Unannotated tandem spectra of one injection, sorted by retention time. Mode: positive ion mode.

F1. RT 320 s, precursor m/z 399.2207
Moderate (15-50%) at m/z 357.2111, 340.3506, 339.3401, 339.1844, 336.3250, 298.2166, 298.1899, 296.2976, 290.1234, 286.1977, 272.1974, 270.1955, 263.1227, 259.1649, 255.1162, 248.8880, 245.1077, 244.1927, 243.1089, 234.0740, 230.1306, 223.0419, 218.0984, 200.1911, 163.1132, 145.1674, 145.0141, 119.0803, 119.0657, 108.0486, 107.0458, 102.0797.
Intense (above 50% of base peak) at m/z 338.3358, 267.1205, 219.1677, 150.0575.

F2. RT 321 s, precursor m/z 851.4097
Faint (below 15%) at m/z 763.2421, 709.0758, 667.3106, 645.3635, 580.2036, 561.2885, 477.2336, 464.3266, 455.1931, 452.8784, 452.1462, 439.1945, 431.8649, 427.1973, 417.0274, 382.7907, 357.4177, 339.1183, 324.2817, 322.2882, 298.2173, 297.1325, 292.1601, 286.1718, 282.1505, 280.1689, 279.9192, 273.0645, 271.1905, 183.0856, 179.8933.
Moderate (15-50%) at m/z 438.1937, 294.1822, 293.1672, 184.0653.
Intense (above 50% of base peak) at m/z 437.1905.

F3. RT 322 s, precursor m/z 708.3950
Faint (below 15%) at m/z 577.3222, 573.5709, 527.1265, 456.3569, 455.2950, 449.2782, 439.2559, 439.1956, 437.2361, 419.3017, 398.3288, 396.3300, 387.3155, 372.1110, 365.1245, 346.1597, 326.0064, 319.1385, 300.9101, 298.2091, 298.1485, 297.2903, 292.2315, 291.1645, 270.1888, 261.0033, 260.1618, 243.1149, 204.0662, 191.9423, 178.0302, 150.9899, 129.0806, 119.0794.
Moderate (15-50%) at m/z 438.1954.
Intense (above 50% of base peak) at m/z 437.1901.

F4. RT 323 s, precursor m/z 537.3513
Faint (below 15%) at m/z 516.1888, 510.2528, 471.0040, 468.0595, 438.1889, 437.1812, 401.1450, 357.2070, 305.1527, 294.1767, 286.1751, 284.1954, 280.1605, 276.1450, 275.2255, 275.1787, 274.1680, 273.2035, 271.1836, 268.1667, 263.1225, 262.9450, 258.1780, 255.9652, 181.1524, 176.9963, 176.9196, 173.0769, 165.1523, 163.1484, 154.1849, 154.1254, 121.0940, 98.0632.
Moderate (15-50%) at m/z 272.1957.
Intense (above 50% of base peak) at m/z 270.1815.

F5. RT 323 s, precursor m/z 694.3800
Faint (below 15%) at m/z 439.1966, 425.2768, 424.2595, 422.3558, 413.2290, 399.2197, 396.3444, 387.1941, 380.1599, 379.1666, 376.1400, 370.9757, 365.1891, 340.0164, 337.8627, 332.8420, 320.1487, 305.1492, 285.1965, 284.7632, 268.1226, 243.0032, 233.1312, 231.0791, 189.1395, 171.1314, 168.1393, 166.0817, 153.1203, 137.1242, 125.0849, 106.9078.
Moderate (15-50%) at m/z 438.1923, 368.3044, 284.1976.
Intense (above 50% of base peak) at m/z 437.1908.

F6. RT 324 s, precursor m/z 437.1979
Moderate (15-50%) at m/z 402.0699, 366.6581, 345.0906, 329.0957, 320.8930, 313.2022, 300.2580, 259.0877, 229.0742, 169.0383, 110.9948.
Intense (above 50% of base peak) at m/z 435.3904, 431.2861, 426.8805, 420.1126, 418.9878, 407.1765, 376.0010, 370.1446, 367.1725, 362.3506, 329.3051, 321.1533, 320.6721, 303.1540, 303.1154, 297.9698, 289.0024, 285.2939, 276.0215, 258.1808, 254.9317, 248.1601, 243.0900, 211.0773, 136.1102.

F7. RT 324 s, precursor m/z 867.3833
Faint (below 15%) at m/z 721.3450, 702.1838, 656.9791, 630.0147, 561.2913, 550.7172, 544.1489, 528.3173, 527.3273, 519.8384, 456.1654, 452.2052, 450.3118, 445.1631, 433.1888, 410.4954, 399.2066, 373.7668, 366.9819, 364.2125, 321.2873, 315.2124, 314.2735, 314.1959, 311.2566, 300.2408, 298.2102, 297.7088, 273.1959, 272.2070, 271.1805, 247.1988, 208.1995.
Moderate (15-50%) at m/z 455.1649, 454.1676.
Intense (above 50% of base peak) at m/z 453.1665.

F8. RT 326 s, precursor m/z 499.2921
Moderate (15-50%) at m/z 497.3136, 496.3409, 480.3029, 480.2332, 455.2060, 454.1031, 445.2223, 396.2866, 357.2298, 352.3917, 345.9896, 343.8944, 319.2240, 299.1595, 297.2150, 297.1875, 282.1406, 277.0739, 272.2039, 262.0684, 211.1225, 211.0775, 188.9961, 183.0982, 182.0480, 159.0251, 134.8297, 133.0934, 124.9850, 121.0963, 121.0219, 119.0751, 98.9658, 64.0351.
Intense (above 50% of base peak) at m/z 353.2243, 184.0702.

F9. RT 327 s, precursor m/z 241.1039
Faint (below 15%) at m/z 215.0823, 197.0645, 197.0002, 185.0737, 177.1208, 173.0743, 160.0641, 159.0878, 158.1131, 149.9819, 142.9893, 78.9334, 55.0500.
Moderate (15-50%) at m/z 233.0978, 209.0674, 186.0860, 184.0649, 158.9949, 155.0706, 129.0434, 98.9875.
Intense (above 50% of base peak) at m/z 172.0696, 159.0600.

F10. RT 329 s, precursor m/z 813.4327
Faint (below 15%) at m/z 795.4783, 728.7071, 639.2532, 625.2758, 608.8777, 582.9633, 549.3009, 547.2174, 471.3373, 455.1726, 400.2225, 399.2989, 398.3691, 397.3770, 395.3292, 388.9585, 312.2634, 302.2961, 300.0725, 287.1727, 271.1865, 268.1589, 198.9771, 167.8456.
Moderate (15-50%) at m/z 541.2903, 530.5725, 438.1924, 400.1263, 399.2115, 396.3398, 327.1431, 275.1170, 273.1975, 272.1980.
Intense (above 50% of base peak) at m/z 437.1915, 184.0703.

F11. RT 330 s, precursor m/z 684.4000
Faint (below 15%) at m/z 413.3403, 412.3359, 302.3037, 286.1791, 273.2004, 271.1850, 269.9997, 268.1672, 259.1941, 255.1770, 153.1198, 106.0498.
Moderate (15-50%) at m/z 272.1964.
Intense (above 50% of base peak) at m/z 270.1812.

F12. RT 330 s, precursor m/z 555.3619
Faint (below 15%) at m/z 553.3364, 537.2294, 410.2962, 409.2889, 407.2754, 341.1921, 299.2185, 298.2097, 289.1868, 287.3152, 285.9065, 285.1996, 284.2437, 283.1847, 273.1989, 271.1815, 260.1608, 253.0583, 245.0332, 239.1546, 223.0659, 211.1265, 203.9189, 201.1045, 184.0753, 162.9026, 118.8756, 79.0556, 73.9194.
Moderate (15-50%) at m/z 288.1922, 287.1788, 286.3043, 284.1971, 272.1972.
Intense (above 50% of base peak) at m/z 286.1765, 270.1817.

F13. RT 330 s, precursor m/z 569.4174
Faint (below 15%) at m/z 521.1448, 437.1961, 375.0689, 333.0533, 314.2037, 312.2303, 303.3065, 301.2295, 300.2264, 300.1914, 299.2160, 296.1981, 296.0880, 295.8245, 288.1906, 287.1769, 286.1772, 285.1971, 284.1397, 273.1982, 271.1854, 253.0520, 251.1156, 234.1139, 231.9333, 211.1299, 203.0160, 182.9218, 142.9956, 139.1050, 128.0150, 49.9633.
Moderate (15-50%) at m/z 298.2134, 272.1958, 270.1806.
Intense (above 50% of base peak) at m/z 302.3020.

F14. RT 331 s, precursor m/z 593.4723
Faint (below 15%) at m/z 591.3712, 590.3943, 534.3004, 395.1473, 369.1661, 327.2511, 326.3303, 326.2490, 324.2263, 323.6789, 314.2001, 312.2423, 310.1575, 306.0959, 300.2228, 299.2081, 296.2024, 294.1795, 293.1643, 290.2898, 290.1406, 284.9854, 272.1953, 237.1466, 227.9778, 217.1037, 203.0900, 199.0192, 171.0182, 141.8688, 129.0504.
Moderate (15-50%) at m/z 325.2861, 298.2127, 292.1626, 270.1823.
Intense (above 50% of base peak) at m/z 324.2846.

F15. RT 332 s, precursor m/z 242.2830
Faint (below 15%) at m/z 214.1384, 211.0807, 202.2120, 185.0754, 184.1023, 174.0917, 173.0725, 170.8621, 168.0571, 162.9178, 161.1778, 161.1222, 161.0869, 160.8395, 157.9983, 142.0727, 132.0557, 130.0559, 123.9196, 121.0198, 118.9081, 110.9678, 98.9659, 97.9176.
Moderate (15-50%) at m/z 198.0828, 186.0810, 186.0565, 184.0673, 172.0703, 160.0658, 131.9689, 123.1081, 121.0942, 120.0390, 114.0256.
Intense (above 50% of base peak) at m/z 159.0629.

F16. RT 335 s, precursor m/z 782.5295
Faint (below 15%) at m/z 561.2974, 554.9989, 499.1615, 496.2132, 439.2021, 438.1945, 416.2120, 371.3225, 370.3560, 370.3147, 369.8087, 369.0118, 368.0115, 367.3069, 336.1103, 327.9462, 309.1213, 298.7300, 294.2047, 291.2024, 286.1724, 278.7426, 269.2548, 268.2632, 250.2084.
Moderate (15-50%) at m/z 437.1913, 369.3135.
Intense (above 50% of base peak) at m/z 368.3101.

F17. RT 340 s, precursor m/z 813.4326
Faint (below 15%) at m/z 419.1926, 415.2182.
Moderate (15-50%) at m/z 796.6801, 701.2654, 689.3546, 617.2229, 601.2338, 544.2311, 543.3013, 535.2161, 496.8561, 495.1989, 445.1685, 432.7511, 411.1134, 403.2393, 401.2141, 396.3513, 353.3041, 348.1140, 341.0121, 339.2875, 288.1852, 285.2005, 272.1953, 270.1840, 228.8530, 177.8925, 159.0028, 129.0595, 124.9918, 55.9351.
Intense (above 50% of base peak) at m/z 437.1907, 400.2181, 399.2157, 184.0667.

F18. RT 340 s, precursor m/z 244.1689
Faint (below 15%) at m/z 199.0923, 198.1949, 186.0485, 184.1348, 173.0774, 172.1833, 66.9659.
Moderate (15-50%) at m/z 214.1239, 211.0692, 205.8441, 200.0957, 186.0783, 184.0766, 175.0527, 175.0144, 172.0690, 160.0649, 158.8749, 154.9323, 146.9205, 142.8707, 136.9568, 130.9879, 130.0594, 119.0797, 118.9342, 118.9125, 107.0768, 96.9475.
Intense (above 50% of base peak) at m/z 244.1670, 159.0623.

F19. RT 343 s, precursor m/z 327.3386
Faint (below 15%) at m/z 325.2417, 312.1998, 308.2957, 298.7156, 270.1790, 240.1737, 237.0585, 226.1334, 200.0644, 198.0853, 192.9664, 188.0645, 186.0481, 172.0941, 166.0459, 161.0740, 123.1101, 109.0961, 102.0817, 79.0891, 53.9922.
Moderate (15-50%) at m/z 312.3227, 310.3056, 268.3025, 256.2592, 244.1304, 239.2271, 186.0873, 184.0669, 173.0778, 167.0524, 160.0676, 159.0598, 106.0785, 95.0782.
Intense (above 50% of base peak) at m/z 172.0671.

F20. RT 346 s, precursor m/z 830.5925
Faint (below 15%) at m/z 563.3605, 556.3629, 527.3234, 312.1896, 310.1747, 295.1840, 293.1647, 289.1953, 274.2054, 271.1826.
Moderate (15-50%) at m/z 294.1780, 292.1628, 273.1988, 270.1801.
Intense (above 50% of base peak) at m/z 288.1914, 272.1964.

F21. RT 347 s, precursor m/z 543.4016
Faint (below 15%) at m/z 288.1936, 274.2015, 271.1831.
Moderate (15-50%) at m/z 273.1994, 270.1812.
Intense (above 50% of base peak) at m/z 272.1969.

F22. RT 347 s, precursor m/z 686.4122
Faint (below 15%) at m/z 562.2914, 561.2940, 550.3054, 549.2945, 485.2514, 465.1717, 437.2027, 403.2999, 399.2115, 392.1743, 391.0955, 377.1133, 361.3122, 359.1426, 356.3429, 354.2952, 352.3116, 327.0959, 316.3241, 305.1285, 288.1895, 274.1940, 274.1756, 272.2871, 272.0398, 220.9282, 177.8392, 162.0719, 137.1219, 135.1140, 106.1419, 59.0121.
Moderate (15-50%) at m/z 273.2009, 271.1834.
Intense (above 50% of base peak) at m/z 272.1973, 270.1811.

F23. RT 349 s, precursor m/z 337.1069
Moderate (15-50%) at m/z 323.3148, 322.3058, 262.7295, 224.1197, 222.0567, 213.0770, 207.1019, 201.0396, 199.0978, 198.0828, 191.0259, 190.0273, 189.0757, 186.0495, 185.0035, 184.0703, 178.0305, 173.0432, 172.0725, 168.0623, 167.0013, 160.0683, 159.0579, 143.8259, 122.0046, 121.0933, 120.0347, 111.0370, 109.0229, 107.0830, 107.0459, 104.9768, 95.0778, 94.9750, 73.9433.
Intense (above 50% of base peak) at m/z 160.0370.

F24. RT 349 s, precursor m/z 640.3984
Moderate (15-50%) at m/z 637.2981, 523.4795, 499.2942, 455.1855, 442.1678, 369.2120, 367.2410, 360.7814, 341.1370, 340.3437, 327.1576, 325.3069, 312.2248, 311.1886, 310.2242, 305.0768, 301.1247, 298.2144, 296.1462, 295.2156, 289.1891, 242.0742, 197.1263, 147.0411, 137.1221, 135.1096.
Intense (above 50% of base peak) at m/z 338.2950, 330.3326, 327.3316, 300.1105, 275.1125, 201.0819, 171.1303, 153.1187, 129.0466, 125.0870.

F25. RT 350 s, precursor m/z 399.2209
Faint (below 15%) at m/z 396.3546, 396.2596, 378.2778, 337.3241, 335.9243, 320.1957, 313.1819, 301.2318, 298.2488, 295.1439, 289.1622, 243.1527, 240.9302, 240.2235, 238.0729, 211.0779, 163.1414, 159.0637, 156.0711, 135.1119, 102.0859, 98.9679.
Moderate (15-50%) at m/z 397.3456, 382.4490, 382.3660, 354.1386, 340.3578, 339.3415, 336.3207, 300.2264, 298.2110, 209.0823, 170.0361, 159.0034, 152.8344.
Intense (above 50% of base peak) at m/z 338.3403.

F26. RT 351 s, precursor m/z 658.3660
Faint (below 15%) at m/z 628.9076, 378.3161, 358.3717, 355.2548, 335.2133, 172.1283.
Moderate (15-50%) at m/z 471.3630, 423.0832, 415.2096, 401.2213, 386.6897, 361.3133, 361.2423, 361.0633, 359.2183, 353.3187, 347.3011, 336.1975, 330.3295, 326.2729, 321.1599, 301.1003, 292.1570, 290.0625, 289.9304, 270.1728, 221.0408, 212.0877, 195.0811, 163.0833, 158.9550, 152.1610, 144.0560, 143.0992.
Intense (above 50% of base peak) at m/z 325.2696, 162.0699.

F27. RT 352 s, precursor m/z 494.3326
Faint (below 15%) at m/z 429.2151, 413.7555, 397.1548, 377.9447, 351.1418, 335.2934, 313.1358, 291.1275, 287.1153, 282.1609, 278.1647, 215.0914, 211.0921, 209.1483, 191.9701, 185.0737, 173.0169, 161.1272, 125.0918, 119.0774, 105.1093, 104.0797, 94.9264.
Moderate (15-50%) at m/z 475.2369, 474.2195, 378.0466, 353.3012, 237.0729, 181.1526, 171.1304, 143.1001, 134.0984, 117.0560, 104.0989.
Intense (above 50% of base peak) at m/z 184.0685, 153.1206.

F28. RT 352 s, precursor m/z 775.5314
Faint (below 15%) at m/z 729.1365, 605.5388, 604.1785, 561.3582, 471.7000, 460.2931, 460.1992, 451.2191, 407.6792, 403.3242, 399.1556, 366.1999, 363.0673, 362.3163, 361.1365, 337.0956, 313.1828, 293.1304, 281.3093, 281.2043, 263.1971, 241.2080, 206.1037, 191.1165, 177.0866.
Moderate (15-50%) at m/z 562.2914, 532.3022, 438.1955, 400.2130, 397.3429, 396.3376, 361.3205, 361.0612, 184.0679.
Intense (above 50% of base peak) at m/z 437.1925, 399.2133.

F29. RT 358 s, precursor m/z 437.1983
Moderate (15-50%) at m/z 420.1122, 325.2705, 303.1203, 291.1612, 291.1375, 287.0914, 281.0655, 275.1530, 261.0773, 257.0297, 209.1078, 163.9681, 121.0197.
Intense (above 50% of base peak) at m/z 435.3055, 435.2164, 435.1775, 400.9779, 372.2838, 358.2270, 353.1573, 335.1802, 335.1524, 332.1855, 282.3144, 273.0446, 265.2440, 259.0936, 211.0891, 191.0558, 187.0944, 183.0022, 179.0458, 174.1203, 120.0803, 111.0703, 94.9012.

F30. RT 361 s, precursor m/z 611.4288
Faint (below 15%) at m/z 589.3126, 567.6253, 562.2930, 550.2924, 428.1969, 415.2293, 413.1440, 375.2761, 354.3249, 338.2101, 320.1867, 319.2379, 318.1759, 316.6978, 316.2169, 313.2382, 312.2269, 312.1931, 311.2511, 300.2204, 299.1730, 298.2824, 297.1950, 296.1965, 284.8035, 238.2872, 221.8280, 219.0191, 171.1323, 158.1656, 157.0391, 111.0376.
Moderate (15-50%) at m/z 315.2105, 299.2161.
Intense (above 50% of base peak) at m/z 314.2070, 298.2123.

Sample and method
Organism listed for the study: Bacteria
Instrument: maXis
Run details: medium: ISP2; material: bacterial culture; health: cystic fibrosis; method: maXis LC-MS/MS
Project: CF sputum bacterial isolates
Repository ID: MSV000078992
